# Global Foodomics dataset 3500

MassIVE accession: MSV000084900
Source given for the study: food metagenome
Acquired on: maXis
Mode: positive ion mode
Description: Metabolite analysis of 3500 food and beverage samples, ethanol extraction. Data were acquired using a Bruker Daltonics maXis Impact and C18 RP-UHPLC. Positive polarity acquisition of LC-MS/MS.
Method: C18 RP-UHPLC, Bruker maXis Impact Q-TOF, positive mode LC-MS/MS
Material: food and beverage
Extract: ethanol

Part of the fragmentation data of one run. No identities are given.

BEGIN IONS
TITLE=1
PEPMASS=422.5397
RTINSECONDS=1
291.9432 16
221.0330 50
167.0211 53
149.0110 100
131.0009 58
END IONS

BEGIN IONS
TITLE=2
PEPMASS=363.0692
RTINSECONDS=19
363.0692 46
361.1624 11
275.0620 9
233.0430 7
217.0686 8
215.0563 8
204.0555 7
203.0535 100
190.0533 9
187.0721 6
185.0424 28
181.0505 7
138.0538 18
111.0427 9
END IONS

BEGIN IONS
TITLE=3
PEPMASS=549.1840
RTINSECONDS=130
196.0906 10
195.0875 100
164.0419 3
163.0387 25
138.0658 3
END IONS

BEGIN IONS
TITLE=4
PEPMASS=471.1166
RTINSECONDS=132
469.1950 7
430.0773 6
429.0681 12
411.0656 10
315.0613 26
297.0473 15
273.0261 9
196.0905 9
195.0868 100
164.0394 6
163.0386 88
145.0267 7
135.0434 8
84.9593 9
END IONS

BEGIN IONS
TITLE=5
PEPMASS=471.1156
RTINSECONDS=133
469.1594 9
429.0695 13
411.0583 7
315.0628 25
297.0514 13
273.0319 12
231.0152 7
196.0894 11
195.0870 88
164.0398 11
163.0381 100
138.0643 7
135.0430 8
84.9599 12
END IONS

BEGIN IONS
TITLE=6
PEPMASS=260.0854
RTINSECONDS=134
258.1499 11
258.1109 27
245.1054 16
245.0692 13
216.0651 8
198.0917 9
195.0882 100
149.0098 11
142.0321 10
138.0664 31
137.0594 10
136.0741 10
131.0025 10
108.0444 8
END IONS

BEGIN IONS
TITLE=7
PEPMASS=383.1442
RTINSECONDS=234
381.1815 23
381.1494 26
380.1862 16
366.1605 13
366.1343 14
323.1476 19
204.0694 18
203.0695 94
192.0737 17
191.0702 100
181.0874 15
163.0740 21
163.0392 45
149.0593 14
END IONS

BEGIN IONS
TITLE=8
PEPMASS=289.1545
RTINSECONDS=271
289.1557 60
275.1566 19
247.1049 26
243.1466 44
221.1229 100
216.1313 39
207.1234 32
201.0914 18
188.0585 25
178.0842 23
169.0642 21
160.0787 23
151.0756 22
139.0588 18
END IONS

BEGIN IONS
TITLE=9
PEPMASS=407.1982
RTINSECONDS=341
407.1991 19
244.1536 17
243.1497 100
165.0561 2
137.0693 2
123.0439 5
119.0479 2
END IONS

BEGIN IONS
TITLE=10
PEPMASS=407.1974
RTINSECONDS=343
407.1968 15
405.1825 6
299.1329 4
291.1114 6
251.1350 4
244.1535 18
243.1482 100
232.1354 5
193.1072 5
151.0754 5
123.0431 9
120.0810 6
119.0516 4
105.0570 5
END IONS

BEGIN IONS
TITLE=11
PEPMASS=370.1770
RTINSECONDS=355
344.1894 4
343.1840 9
342.1817 43
211.0742 3
201.1477 22
200.1445 100
145.0555 3
91.0548 4
81.0334 3
END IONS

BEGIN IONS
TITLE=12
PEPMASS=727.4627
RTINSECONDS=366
484.2843 24
483.2827 79
424.3157 37
413.2473 25
412.2447 100
395.2361 22
394.2346 75
384.2482 11
313.1771 50
311.2341 37
295.1665 25
185.1303 14
157.1333 16
86.0964 10
END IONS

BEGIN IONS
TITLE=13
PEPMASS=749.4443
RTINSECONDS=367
749.4455 100
747.4272 7
747.2657 3
746.3173 3
637.3627 5
636.3597 16
590.3637 3
523.2808 3
484.3043 2
405.2455 2
311.2367 3
247.1480 3
229.1552 3
86.0986 2
END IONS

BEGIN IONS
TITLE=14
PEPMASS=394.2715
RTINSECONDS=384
394.2713 32
236.1861 5
235.1828 22
181.1318 4
168.1223 12
167.1182 100
152.0936 8
132.1002 7
END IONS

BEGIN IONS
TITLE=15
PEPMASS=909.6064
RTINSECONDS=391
778.5087 22
666.4269 34
665.4247 85
595.3893 18
594.3884 38
577.3798 42
576.3769 100
495.3189 50
478.3125 27
477.3084 76
394.2717 64
296.2060 16
295.2031 71
182.1189 41
END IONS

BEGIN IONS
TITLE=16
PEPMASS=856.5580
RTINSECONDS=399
538.4055 9
537.4023 29
439.2007 23
438.1985 54
437.1943 46
433.2439 8
425.3203 22
424.3179 91
320.1599 46
312.2347 18
311.2341 100
309.2199 8
198.1484 8
86.0971 11
END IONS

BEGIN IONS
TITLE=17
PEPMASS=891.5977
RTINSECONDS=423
648.4174 10
647.4137 28
577.3810 13
576.3774 50
478.3120 26
477.3092 100
395.2750 6
394.2707 25
366.2821 6
296.2046 12
295.2028 61
267.2102 6
182.1176 61
154.1228 10
END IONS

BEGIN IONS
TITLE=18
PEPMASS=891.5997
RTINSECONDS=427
760.4971 8
648.4181 10
647.4156 23
577.3798 19
576.3783 52
478.3126 35
477.3097 100
394.2703 21
366.2754 7
296.2064 14
295.2024 71
183.1188 8
182.1179 60
154.1224 12
END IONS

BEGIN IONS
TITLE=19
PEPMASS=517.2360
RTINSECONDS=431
444.1961 12
443.2014 39
427.1863 7
426.1927 23
425.1893 70
369.1613 14
264.9893 23
247.9822 10
246.9795 100
228.9712 23
184.0728 13
167.0229 25
149.0126 25
131.0013 15
END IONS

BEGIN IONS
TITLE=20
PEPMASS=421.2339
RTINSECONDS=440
421.2354 54
419.1840 100
322.1466 4
321.1447 32
285.1144 6
221.0546 14
203.0441 2
203.0016 2
167.0226 5
149.0117 5
146.9813 23
141.0874 2
131.0029 3
END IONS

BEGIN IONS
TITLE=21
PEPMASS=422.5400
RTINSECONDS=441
420.1912 21
329.0553 13
289.9416 15
221.0550 25
167.0229 39
149.0112 100
146.9840 14
131.0029 54
END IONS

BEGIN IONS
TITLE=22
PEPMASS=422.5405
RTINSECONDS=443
221.0420 18
167.0227 37
149.0116 100
131.0015 70
END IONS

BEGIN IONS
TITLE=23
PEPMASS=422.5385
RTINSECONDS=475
413.9759 28
311.9514 25
167.0239 79
149.0094 73
134.9967 27
131.0013 100
END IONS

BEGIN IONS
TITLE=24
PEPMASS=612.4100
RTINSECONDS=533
612.4145 100
609.9186 3
447.2902 3
389.2435 4
175.1294 4
END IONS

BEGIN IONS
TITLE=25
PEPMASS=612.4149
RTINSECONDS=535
612.4147 100
563.3834 4
505.3297 7
447.2971 7
389.2462 4
186.1300 3
157.1047 3
END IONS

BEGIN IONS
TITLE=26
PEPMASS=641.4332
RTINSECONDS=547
641.4374 100
447.3045 3
389.2600 2
END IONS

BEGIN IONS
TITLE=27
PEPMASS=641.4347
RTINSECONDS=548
641.4351 100
447.2915 3
389.2518 2
331.2155 3
283.2647 3
231.0854 2
END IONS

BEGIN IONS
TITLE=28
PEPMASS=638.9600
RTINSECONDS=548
505.3473 97
447.2985 100
389.2567 89
99.0802 92
END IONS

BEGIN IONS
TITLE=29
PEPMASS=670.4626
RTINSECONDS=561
670.4571 100
563.3751 4
505.3334 4
448.3021 3
447.2919 6
389.2525 6
END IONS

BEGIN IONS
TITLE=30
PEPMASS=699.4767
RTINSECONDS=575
699.4760 100
666.6038 5
665.6058 15
401.3517 12
385.3273 10
384.3267 31
END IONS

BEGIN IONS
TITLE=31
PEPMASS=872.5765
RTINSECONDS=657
872.5782 100
870.6040 3
870.1050 3
823.5592 3
707.4431 4
649.4199 4
591.3784 4
533.3226 5
475.2863 6
417.2477 4
203.0513 3
190.9024 6
99.0781 3
87.0442 5
END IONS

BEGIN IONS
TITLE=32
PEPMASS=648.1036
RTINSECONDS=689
648.1031 100
475.2995 5
452.2880 5
447.2933 7
438.2893 7
338.1116 5
337.1066 33
207.0279 5
END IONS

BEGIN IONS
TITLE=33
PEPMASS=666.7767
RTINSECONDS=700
666.7712 100
651.7668 8
647.4042 8
423.2682 9
394.2402 10
337.1096 9
311.3001 11
284.8170 9
283.2618 8
207.0238 9
184.9727 9
END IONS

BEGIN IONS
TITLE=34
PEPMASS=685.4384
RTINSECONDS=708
685.4382 100
553.3328 1
END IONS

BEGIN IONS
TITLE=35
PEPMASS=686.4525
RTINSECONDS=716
686.4516 100
649.4136 5
539.3498 5
510.3271 4
496.3262 4
481.3050 5
475.2911 5
417.2426 9
394.7401 5
365.2141 5
200.1197 5
179.0311 6
END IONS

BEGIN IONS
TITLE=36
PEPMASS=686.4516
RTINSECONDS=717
686.4484 100
683.4483 4
671.1231 5
670.7831 7
559.5184 4
533.3270 4
481.3045 3
475.2870 6
417.2440 4
365.2230 3
184.9811 5
87.0459 4
END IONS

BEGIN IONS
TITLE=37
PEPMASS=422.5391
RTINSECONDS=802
167.0232 81
150.0119 13
149.0121 100
131.0020 53
58.9642 11
END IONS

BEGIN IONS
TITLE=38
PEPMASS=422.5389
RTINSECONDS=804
415.9830 12
413.9739 15
393.9665 10
331.9562 10
318.9973 10
294.9164 9
290.9282 15
285.9648 12
167.0222 32
149.0117 100
132.0033 12
131.0014 66
119.0015 12
116.9876 9
END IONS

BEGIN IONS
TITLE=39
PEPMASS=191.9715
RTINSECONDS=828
164.9827 11
148.9883 3
146.9741 4
138.0654 100
135.0421 5
134.9716 6
132.9568 6
123.0429 11
118.9422 5
116.9635 5
110.0710 13
93.0225 4
90.9476 5
83.0611 5
END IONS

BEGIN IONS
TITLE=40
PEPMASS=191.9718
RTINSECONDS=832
164.9830 10
138.0661 100
136.9526 4
135.0425 4
134.9709 6
132.9584 8
131.0018 4
123.0423 9
118.9438 4
116.9625 5
110.0708 31
109.0436 4
102.9481 3
83.0601 4
END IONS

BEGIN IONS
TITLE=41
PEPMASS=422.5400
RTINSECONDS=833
377.0132 25
167.0219 50
149.0118 100
131.0011 86
112.9910 35
END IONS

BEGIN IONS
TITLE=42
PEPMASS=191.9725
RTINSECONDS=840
164.9810 8
162.9708 4
154.9583 4
150.9735 4
146.9764 5
138.0662 100
134.9727 4
132.9567 4
123.0412 9
118.9424 3
116.9631 7
110.0702 25
109.0406 4
107.0482 5
END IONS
